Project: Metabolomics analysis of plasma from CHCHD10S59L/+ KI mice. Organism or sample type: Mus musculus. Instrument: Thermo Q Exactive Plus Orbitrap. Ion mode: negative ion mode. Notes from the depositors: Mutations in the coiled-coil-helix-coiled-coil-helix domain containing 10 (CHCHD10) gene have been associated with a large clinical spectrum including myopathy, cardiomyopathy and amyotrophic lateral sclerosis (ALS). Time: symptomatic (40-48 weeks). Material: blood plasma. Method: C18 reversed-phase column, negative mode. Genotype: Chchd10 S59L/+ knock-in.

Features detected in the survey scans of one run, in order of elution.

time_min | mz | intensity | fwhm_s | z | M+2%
1.93 | 68.994 | 7.6e5 | 49 | - | -
1.93 | 104.042 | 5.2e5 | 5 | - | -
1.93 | 245.947 | 2.3e5 | 5 | - | -
1.93 | 232.998 | 2.2e5 | 5 | - | -
1.93 | 251.924 | 1.9e5 | 5 | - | -
1.93 | 210.972 | 1.8e5 | 5 | - | -
1.94 | 222.989 | 5.0e5 | 4 | - | -
1.94 | 364.890 | 1.7e5 | 5 | - | -
1.95 | 370.847 | 1.4e5 | 5 | - | -
1.95 | 96.985 | 1.8e5 | 5 | - | -
1.97 | 79.956 | 2.0e5 | 2 | - | -
1.97 | 118.932 | 1.4e5 | 3 | - | -
1.99 | 255.822 | 5.3e5 | 28 | - | -
1.99 | 96.934 | 2.4e5 | 7 | - | -
1.99 | 142.050 | 2.4e5 | 6 | - | -
1.99 | 277.770 | 2.0e5 | 25 | 1 | 101
1.99 | 231.854 | 3.1e5 | 52 | - | -
1.99 | 259.817 | 1.8e5 | 10 | - | -
2.00 | 61.987 | 3.2e5 | 2 | - | -
2.01 | 613.142 | 4.0e5 | 6 | - | -
2.01 | 79.956 | 2.0e5 | 2 | - | -
2.02 | 664.057 | 3.3e5 | 7 | - | -
2.03 | 79.956 | 1.7e5 | 1 | - | -
2.04 | 164.947 | 3.4e5 | 20 | - | -
2.04 | 99.924 | 6.0e5 | 2 | - | -
2.04 | 633.128 | 1.4e5 | 6 | - | -
2.05 | 762.025 | 2.4e5 | 6 | - | -
2.05 | 96.984 | 2.8e5 | 4 | - | -
2.05 | 88.039 | 1.9e5 | 5 | - | -
2.06 | 79.956 | 2.3e5 | 2 | - | -
2.06 | 237.934 | 1.9e5 | 3 | - | -
2.06 | 118.932 | 1.7e5 | 20 | - | -
2.07 | 118.926 | 4.2e5 | 3 | - | -
2.08 | 73.028 | 6.3e5 | 5 | - | -
2.08 | 99.924 | 5.3e5 | 1 | - | -
2.08 | 222.989 | 2.8e5 | 5 | - | -
2.09 | 96.985 | 2.2e5 | 1 | - | -
2.09 | 79.956 | 2.2e5 | 2 | - | -
2.11 | 99.924 | 5.7e5 | 3 | - | -
2.11 | 96.933 | 3.4e5 | 5 | - | -
2.11 | 117.018 | 4.4e5 | 9 | - | -
2.11 | 160.841 | 2.1e5 | 6 | - | -
2.11 | 263.773 | 1.4e5 | 7 | - | -
2.12 | 79.956 | 2.8e5 | 2 | - | -
2.14 | 61.987 | 3.6e5 | 7 | - | -
2.14 | 152.894 | 1.8e5 | 24 | - | -
2.14 | 237.888 | 3.7e5 | 50 | - | -
2.14 | 79.956 | 2.9e5 | 2 | - | -
2.15 | 96.984 | 3.6e5 | 4 | - | -
2.15 | 304.087 | 2.9e5 | 6 | - | -
2.15 | 96.949 | 6.0e5 | 2 | - | -
2.15 | 153.902 | 1.5e5 | 30 | - | -
2.16 | 239.887 | 3.9e5 | 47 | - | -
2.16 | 267.808 | 2.2e5 | 34 | - | -
2.16 | 168.889 | 1.6e5 | 36 | - | -
2.16 | 153.868 | 4.0e5 | 24 | - | -
2.16 | 223.822 | 2.3e5 | 19 | - | -
2.16 | 259.799 | 1.8e5 | 13 | - | -
2.16 | 147.065 | 1.4e5 | 9 | - | -
2.17 | 257.802 | 1.7e5 | 17 | - | -
2.17 | 331.801 | 1.4e5 | 20 | - | -
2.17 | 285.073 | 6.5e5 | 6 | - | -
2.17 | 315.827 | 2.8e5 | 33 | - | -
2.17 | 167.836 | 2.0e5 | 26 | - | -
2.17 | 219.077 | 3.2e5 | 5 | - | -
2.17 | 79.956 | 3.1e5 | 4 | - | -
2.18 | 251.904 | 3.4e5 | 13 | - | -
2.18 | 243.878 | 3.2e5 | 39 | - | -
2.18 | 113.925 | 3.0e5 | 46 | - | -
2.18 | 154.895 | 2.2e5 | 33 | - | -
2.18 | 197.892 | 2.2e5 | 43 | - | -
2.18 | 453.963 | 1.9e5 | 6 | - | -
2.18 | 96.985 | 3.6e5 | 3 | - | -
2.18 | 169.833 | 1.9e5 | 29 | - | -
2.18 | 171.877 | 1.5e5 | 30 | - | -
2.19 | 136.891 | 6.6e5 | 27 | - | -
2.19 | 99.924 | 6.0e5 | 4 | - | -
2.19 | 179.882 | 3.9e5 | 18 | - | -
2.19 | 221.825 | 3.7e5 | 19 | - | -
2.19 | 200.858 | 1.7e5 | 13 | - | -
2.20 | 309.871 | 2.3e5 | 52 | - | -
2.20 | 248.847 | 1.4e5 | 8 | - | -
2.20 | 358.811 | 4.3e5 | 53 | - | -
2.21 | 118.926 | 4.5e5 | 21 | - | -
2.21 | 250.847 | 2.6e5 | 26 | - | -
2.21 | 245.844 | 1.7e5 | 19 | - | -
2.21 | 61.987 | 4.3e5 | 6 | - | -
2.21 | 345.807 | 3.1e5 | 21 | - | -
2.21 | 117.918 | 1.9e5 | 23 | - | -
2.21 | 197.885 | 1.8e5 | 13 | - | -
2.22 | 216.909 | 7.5e5 | 36 | - | -
2.22 | 135.894 | 2.5e5 | 24 | - | -
2.22 | 114.933 | 7.4e5 | 364 | - | -
2.22 | 234.820 | 3.2e5 | 13 | - | -
2.22 | 132.922 | 1.9e5 | 29 | - | -
2.23 | 287.907 | 2.8e5 | 5 | - | -
2.24 | 144.922 | 7.9e5 | 30 | - | -
2.25 | 96.984 | 3.7e5 | 3 | - | -
2.25 | 278.880 | 3.3e5 | 32 | - | -
2.26 | 61.987 | 4.3e5 | 8 | - | -
2.26 | 207.860 | 1.8e5 | 2 | - | -
2.26 | 96.984 | 3.9e5 | 1 | - | -
2.26 | 249.835 | 2.4e5 | 22 | - | -
2.27 | 99.924 | 6.3e5 | 4 | - | -
2.27 | 216.854 | 1.9e5 | 17 | - | -
2.28 | 97.963 | 2.9e5 | 27 | - | -
2.28 | 152.894 | 1.8e5 | 9 | - | -
2.28 | 96.983 | 3.2e5 | 2 | - | -
2.28 | 113.988 | 1.4e5 | 12 | - | -
2.29 | 183.876 | 7.0e5 | 43 | - | -
2.29 | 232.883 | 2.4e5 | 24 | - | -
2.31 | 96.984 | 3.9e5 | 2 | - | -
2.31 | 133.050 | 1.8e5 | 7 | - | -
2.31 | 104.042 | 1.8e5 | 6 | - | -
2.31 | 180.912 | 3.9e5 | 57 | - | -
2.31 | 96.985 | 3.1e5 | 2 | - | -
2.32 | 222.989 | 1.7e5 | 6 | - | -
2.32 | 253.919 | 3.7e5 | 7 | - | -
2.33 | 99.924 | 6.5e5 | 2 | - | -
2.33 | 79.956 | 3.2e5 | 2 | - | -
2.33 | 265.920 | 2.5e5 | 7 | - | -
2.33 | 242.883 | 1.9e5 | 9 | - | -
2.33 | 367.789 | 1.5e5 | 19 | - | -
2.34 | 204.892 | 6.9e5 | 48 | - | -
2.34 | 96.934 | 3.6e5 | 6 | - | -
2.34 | 291.865 | 3.3e5 | 63 | - | -
2.34 | 185.892 | 2.9e5 | 37 | - | -
2.34 | 169.882 | 2.9e5 | 54 | - | -
2.35 | 198.885 | 2.8e5 | 47 | - | -
2.35 | 176.897 | 1.6e5 | 32 | - | -
2.36 | 79.956 | 2.4e5 | 2 | - | -
2.36 | 96.983 | 2.1e5 | 1 | - | -
2.40 | 99.924 | 5.8e5 | 10 | - | -
2.40 | 164.947 | 5.0e5 | 42 | - | -
2.40 | 79.956 | 2.4e5 | 1 | - | -
2.40 | 118.932 | 1.5e5 | 16 | - | -
2.41 | 96.985 | 3.0e5 | 1 | - | -
2.42 | 144.923 | 6.8e5 | 8 | - | -
2.42 | 96.984 | 3.2e5 | 6 | - | -
2.42 | 152.894 | 1.7e5 | 21 | - | -
2.44 | 79.956 | 2.5e5 | 6 | - | -
2.45 | 96.933 | 2.8e5 | 3 | - | -
2.45 | 160.841 | 1.7e5 | 3 | - | -
2.45 | 226.918 | 3.4e5 | 56 | - | -
2.47 | 118.926 | 3.6e5 | 4 | - | -
2.48 | 145.050 | 3.3e5 | 5 | - | -
2.49 | 96.949 | 8.3e5 | 4 | - | -
2.49 | 96.984 | 3.0e5 | 3 | - | -
2.50 | 169.897 | 1.6e5 | 32 | - | -
2.53 | 119.034 | 4.0e5 | 83 | - | -
2.53 | 130.086 | 1.7e5 | 10 | - | -
2.54 | 257.819 | 5.6e5 | 41 | - | -
2.54 | 159.029 | 3.2e5 | 14 | - | -
2.54 | 387.115 | 1.6e5 | 1 | - | -
2.55 | 96.985 | 2.0e5 | 3 | - | -
2.55 | 292.141 | 2.0e5 | 11 | - | -
2.56 | 96.949 | 6.7e5 | 2 | - | -
2.56 | 162.838 | 1.9e5 | 12 | - | -
2.57 | 99.924 | 4.7e5 | 1 | - | -
2.57 | 201.802 | 3.0e5 | 25 | - | -
2.57 | 96.934 | 2.4e5 | 9 | - | -
2.58 | 193.815 | 1.6e5 | 21 | - | -
2.58 | 227.067 | 5.7e5 | 5 | 1 | -
2.58 | 99.924 | 5.0e5 | 5 | - | -
2.58 | 273.073 | 3.5e5 | 5 | 1 | -
2.58 | 61.987 | 3.1e5 | 8 | - | -
2.59 | 260.024 | 2.6e5 | 9 | - | -
2.60 | 255.822 | 5.6e5 | 37 | - | -
2.67 | 118.926 | 3.3e5 | 4 | - | -
2.67 | 79.956 | 1.5e5 | 3 | - | -
2.69 | 359.099 | 3.4e5 | 7 | - | -
2.69 | 194.927 | 1.8e5 | 7 | - | -
2.69 | 61.987 | 2.8e5 | 1 | - | -
2.71 | 96.984 | 1.7e5 | 2 | - | -
2.73 | 99.925 | 4.8e5 | 10 | - | -
2.73 | 61.987 | 2.6e5 | 4 | - | -
2.74 | 96.934 | 1.5e5 | 10 | - | -
2.75 | 118.926 | 3.5e5 | 7 | - | -
2.81 | 96.949 | 2.6e5 | 2 | - | -
2.81 | 180.033 | 1.8e5 | 10 | - | -
2.81 | 96.985 | 1.4e5 | 1 | - | -
2.85 | 207.077 | 1.8e5 | 4 | - | -
2.85 | 249.008 | 1.5e5 | 11 | - | -
2.86 | 118.926 | 3.1e5 | 2 | - | -
2.87 | 190.050 | 1.7e5 | 5 | 1 | -
2.88 | 96.949 | 2.6e5 | 2 | - | -
2.89 | 129.018 | 5.3e5 | 11 | 1 | -
2.90 | 162.838 | 2.1e5 | 161 | - | -
2.90 | 99.925 | 4.6e5 | 5 | - | -
2.92 | 85.028 | 2.0e5 | 13 | - | -
2.93 | 118.926 | 3.1e5 | 3 | - | -
2.94 | 99.925 | 4.9e5 | 6 | - | -
2.95 | 87.044 | 1.5e5 | 4 | - | -
2.95 | 61.987 | 2.6e5 | 5 | - | -
2.95 | 275.958 | 2.4e5 | 5 | - | -
2.95 | 113.023 | 2.4e5 | 85 | - | -
2.95 | 281.914 | 1.5e5 | 5 | - | -
2.99 | 118.926 | 2.8e5 | 2 | - | -
3.00 | 98.963 | 2.7e5 | 11 | - | -
3.02 | 99.925 | 4.5e5 | 2 | - | -
